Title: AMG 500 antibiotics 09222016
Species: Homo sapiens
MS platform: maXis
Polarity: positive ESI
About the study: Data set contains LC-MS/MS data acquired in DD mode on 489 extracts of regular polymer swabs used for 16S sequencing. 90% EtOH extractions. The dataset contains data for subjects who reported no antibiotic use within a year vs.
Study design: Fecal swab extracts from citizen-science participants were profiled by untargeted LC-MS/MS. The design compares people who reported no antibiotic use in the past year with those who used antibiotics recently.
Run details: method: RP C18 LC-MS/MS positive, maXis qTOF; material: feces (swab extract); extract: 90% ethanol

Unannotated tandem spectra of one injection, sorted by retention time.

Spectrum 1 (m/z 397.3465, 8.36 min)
	81.071|18
	95.085|13
	97.066|20
	101.047|10
	103.042|13
	109.066|32
	110.068|8
	157.097|9
	171.114|8
	188.140|8
	189.161|19
	195.136|8
	216.183|9
	243.126|12
	259.170|9
	271.216|9
	283.244|9
	299.238|11
	313.256|20
	353.209|11
	395.327|28
	397.348|100

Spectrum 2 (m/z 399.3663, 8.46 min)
	77.005|9
	95.089|11
	97.097|4
	113.136|8
	133.087|7
	175.112|7
	217.104|4
	256.220|11
	256.295|3
	271.148|8
	274.176|9
	347.939|5
	348.739|3
	380.351|9
	397.238|6
	397.315|11
	397.350|17
	399.363|100

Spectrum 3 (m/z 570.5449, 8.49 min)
	81.072|9
	95.084|7
	109.103|9
	111.114|9
	116.073|6
	254.285|10
	263.269|6
	266.284|31
	280.326|6
	284.294|60
	285.290|8
	287.278|7
	302.305|17
	311.295|10
	368.343|8
	522.538|7
	534.526|13
	535.530|6
	552.537|100
	553.540|45
	568.415|7
	570.550|66

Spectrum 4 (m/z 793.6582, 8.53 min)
	107.082|1
	117.090|2
	175.137|2
	177.108|1
	192.148|1
	197.194|1
	199.129|1
	199.166|1
	228.211|1
	239.235|2
	283.261|9
	284.268|8
	285.268|5
	309.283|1
	311.295|13
	312.299|12
	313.306|5
	509.394|3
	790.575|3
	791.552|3
	791.596|2
	793.653|100

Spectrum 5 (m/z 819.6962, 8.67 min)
	95.086|2
	97.065|4
	98.984|56
	109.065|5
	116.994|4
	123.081|2
	267.175|14
	283.262|2
	367.333|2
	385.347|100
	386.350|24
	435.361|25
	436.364|6

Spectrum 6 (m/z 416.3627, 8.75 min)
	81.070|5
	98.943|5
	122.073|10
	123.075|9
	123.960|4
	124.084|3
	130.076|5
	150.068|22
	151.075|92
	152.077|7
	153.087|5
	161.094|3
	177.090|15
	187.111|3
	190.098|4
	191.070|5
	191.105|17
	219.138|3
	261.161|3
	312.278|4
	414.388|16
	416.363|100

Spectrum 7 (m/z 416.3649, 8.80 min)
	119.084|3
	121.063|2
	122.073|3
	123.081|8
	135.082|2
	137.059|3
	149.095|3
	150.067|20
	151.075|100
	152.079|9
	161.061|3
	162.067|2
	165.090|2
	176.082|4
	177.093|14
	178.090|3
	187.112|2
	191.107|14
	205.121|10
	414.388|5
	416.365|91

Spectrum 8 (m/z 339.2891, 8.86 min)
	81.066|9
	82.072|15
	83.049|16
	83.087|18
	107.084|12
	114.092|18
	157.143|14
	165.169|17
	190.166|14
	191.167|10
	224.129|19
	263.120|16
	265.251|12
	303.304|14
	320.325|11
	321.320|38
	324.759|17
	324.825|5
	337.328|13
	339.285|100

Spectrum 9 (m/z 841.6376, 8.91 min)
	81.070|1
	117.088|1
	157.124|1
	175.129|1
	227.203|1
	255.232|4
	256.235|4
	283.265|5
	284.265|3
	285.274|1
	297.277|2
	300.290|1
	311.295|3
	613.431|1
	664.623|1
	665.628|1
	682.631|3
	683.647|1
	837.685|5
	838.679|2
	839.701|1
	841.638|100

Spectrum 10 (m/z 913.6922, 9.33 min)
	133.086|5
	192.994|2
	228.935|2
	229.930|3
	247.925|2
	255.242|2
	283.265|20
	284.266|8
	289.081|3
	311.297|14
	312.301|8
	459.276|2
	601.840|3
	685.494|2
	871.098|2
	909.657|3
	909.735|23
	910.585|3
	910.744|8
	911.729|8
	911.878|2
	913.693|100

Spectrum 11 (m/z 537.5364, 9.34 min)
	81.070|4
	107.085|2
	117.076|2
	159.122|2
	179.174|3
	223.143|2
	254.249|4
	271.287|2
	272.275|3
	281.297|41
	282.279|100
	283.285|22
	284.284|3
	299.304|52
	300.310|12
	301.321|4
	309.326|2
	310.309|3
	350.224|2
	520.497|3
	522.539|3
	537.538|56

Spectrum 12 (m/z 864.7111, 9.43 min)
	255.232|27
	283.263|100
	284.269|17
	311.295|18
	312.302|3
	613.438|2
	864.715|37

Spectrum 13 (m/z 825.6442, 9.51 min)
	89.060|1
	255.234|1
	256.242|1
	262.254|2
	264.271|1
	283.265|4
	284.265|2
	310.191|1
	312.299|1
	350.200|1
	570.402|1
	571.047|1
	597.440|1
	610.468|1
	647.613|1
	690.116|1
	804.677|1
	821.701|4
	822.693|1
	823.534|1
	823.646|2
	825.646|100

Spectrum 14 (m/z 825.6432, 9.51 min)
	227.787|1
	255.229|1
	282.250|1
	283.262|4
	284.262|2
	285.269|1
	311.291|1
	328.286|1
	409.150|1
	569.396|1
	611.465|1
	629.621|1
	646.608|1
	809.674|1
	810.696|1
	815.910|1
	821.693|3
	822.651|1
	822.685|1
	823.663|1
	825.643|100

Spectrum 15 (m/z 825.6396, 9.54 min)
	252.261|1
	255.245|1
	256.236|1
	283.267|3
	284.169|1
	284.266|2
	304.263|1
	310.887|1
	313.270|1
	497.289|1
	569.401|1
	646.849|1
	808.671|1
	821.693|2
	822.693|1
	825.641|100

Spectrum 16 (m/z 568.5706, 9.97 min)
	83.084|4
	95.083|4
	123.116|3
	143.110|3
	205.160|3
	254.277|4
	266.286|20
	282.275|3
	284.295|48
	285.297|10
	299.311|7
	302.306|6
	310.309|9
	312.330|3
	532.545|12
	533.546|3
	550.556|100
	551.558|31
	552.575|4
	565.558|3
	566.560|4
	568.569|41

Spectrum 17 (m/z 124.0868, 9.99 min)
	123.117|10
	124.086|100

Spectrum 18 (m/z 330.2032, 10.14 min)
	84.043|5
	124.088|82
	125.091|7
	126.096|4
	148.087|22
	165.115|72
	166.118|5
	167.100|5
	202.899|6
	207.123|100
	208.128|32
	214.879|6
	227.194|6
	230.143|9
	238.048|7
	238.137|4
	272.152|4
	276.879|6
	289.179|7
	302.880|5
	308.898|10
	328.231|5

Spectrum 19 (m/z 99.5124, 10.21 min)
	74.938|9
	78.998|8
	88.005|23
	89.003|12
	89.045|3
	95.952|5
	96.012|8
	97.009|100

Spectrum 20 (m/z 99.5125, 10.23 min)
	74.938|11
	87.003|7
	88.009|11
	96.009|15
	97.010|100
	98.005|8

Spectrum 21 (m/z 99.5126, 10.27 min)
	86.961|3
	87.004|61
	87.884|3
	88.005|18
	89.002|2
	90.949|10
	92.949|4
	96.010|83
	96.983|4
	97.009|100
	97.114|3
	98.008|14

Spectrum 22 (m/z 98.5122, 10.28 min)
	86.007|16
	86.987|9
	87.004|63
	88.005|24
	95.008|9
	96.010|100
	97.009|21

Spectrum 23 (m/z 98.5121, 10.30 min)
	74.940|6
	79.011|8
	87.005|100
	88.023|9
	90.940|7
	92.975|10
	93.010|8
	95.011|29
	96.009|86
	97.012|16

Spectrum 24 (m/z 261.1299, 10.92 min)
	101.059|6
	170.948|14
	170.999|3
	181.915|7
	214.929|7
	222.913|11
	227.924|7
	236.998|13
	237.065|9
	259.114|7
	261.132|100

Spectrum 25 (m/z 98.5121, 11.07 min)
	87.006|54
	90.947|16
	96.009|100
	96.506|40
	98.512|48

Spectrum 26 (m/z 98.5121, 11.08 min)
	86.006|14
	87.004|100
	95.011|38
	96.010|79
	97.010|14

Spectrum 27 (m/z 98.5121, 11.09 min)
	86.008|19
	87.004|100
	88.003|9
	89.955|9
	90.945|3
	94.021|3
	95.012|15
	96.010|86
	96.083|10

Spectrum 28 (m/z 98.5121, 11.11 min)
	87.005|100
	87.111|11
	90.948|19
	95.011|14
	96.008|70

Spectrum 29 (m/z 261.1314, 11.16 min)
	110.954|6
	124.085|6
	186.930|7
	187.878|5
	208.878|8
	216.933|8
	217.140|10
	225.886|12
	236.000|11
	249.909|8
	256.922|11
	259.110|11
	261.129|100

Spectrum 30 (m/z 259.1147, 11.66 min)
	193.195|6
	234.944|8
	241.278|11
	259.115|100

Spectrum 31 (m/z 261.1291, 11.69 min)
	87.043|7
	113.964|6
	147.109|5
	198.187|3
	213.882|4
	227.901|6
	236.887|5
	241.863|4
	254.947|6
	261.130|100

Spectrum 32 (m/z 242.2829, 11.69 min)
	158.888|9
	242.284|100

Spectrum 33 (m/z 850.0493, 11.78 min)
	101.098|4
	123.123|4
	173.006|4
	182.970|5
	184.071|4
	209.959|4
	215.148|6
	245.936|13
	250.909|4
	264.269|5
	282.279|5
	299.930|5
	311.293|7
	359.941|5
	563.965|8
	655.973|8
	675.981|9
	684.657|14
	685.654|5
	686.674|5
	808.001|100
	809.006|19

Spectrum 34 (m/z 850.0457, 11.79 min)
	212.912|6
	236.962|4
	243.943|7
	245.937|4
	246.919|6
	264.265|5
	282.280|10
	311.296|4
	319.938|5
	451.952|6
	543.961|6
	563.963|7
	655.994|4
	666.636|5
	667.644|6
	675.981|8
	684.658|14
	685.664|7
	693.991|5
	808.001|100
	808.992|16
	850.055|6

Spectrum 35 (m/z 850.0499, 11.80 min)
	81.072|4
	154.996|4
	167.936|5
	175.988|5
	185.172|4
	245.938|13
	246.920|5
	248.919|5
	264.266|8
	265.251|4
	282.279|6
	311.303|6
	315.946|4
	337.941|8
	339.941|4
	563.972|7
	675.984|5
	684.643|26
	685.653|14
	808.002|100
	809.008|16
	850.058|6

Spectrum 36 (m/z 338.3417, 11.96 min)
	81.069|20
	100.113|15
	121.099|16
	137.092|18
	137.130|13
	152.105|13
	153.130|11
	171.140|15
	183.105|21
	191.178|15
	224.125|11
	225.230|16
	239.168|14
	240.227|16
	321.332|18
	322.330|16
	336.182|14
	336.248|48
	338.344|100

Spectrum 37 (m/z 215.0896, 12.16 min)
	126.966|10
	154.966|12
	168.122|7
	180.055|6
	215.090|100

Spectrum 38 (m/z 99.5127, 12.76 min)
	78.998|4
	86.967|4
	87.005|56
	88.005|4
	90.947|2
	96.010|59
	97.010|100
	98.005|3

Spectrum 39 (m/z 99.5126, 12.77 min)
	79.001|6
	87.005|36
	88.004|21
	89.003|5
	96.009|64
	97.011|100
	97.043|2
	98.009|16

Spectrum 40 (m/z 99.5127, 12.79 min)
	74.935|5
	87.003|82
	88.003|15
	96.011|100
	97.009|53
	98.006|24

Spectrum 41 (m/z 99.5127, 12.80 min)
	79.017|7
	87.005|50
	88.004|8
	96.009|92
	96.078|9
	97.010|100
	98.009|7
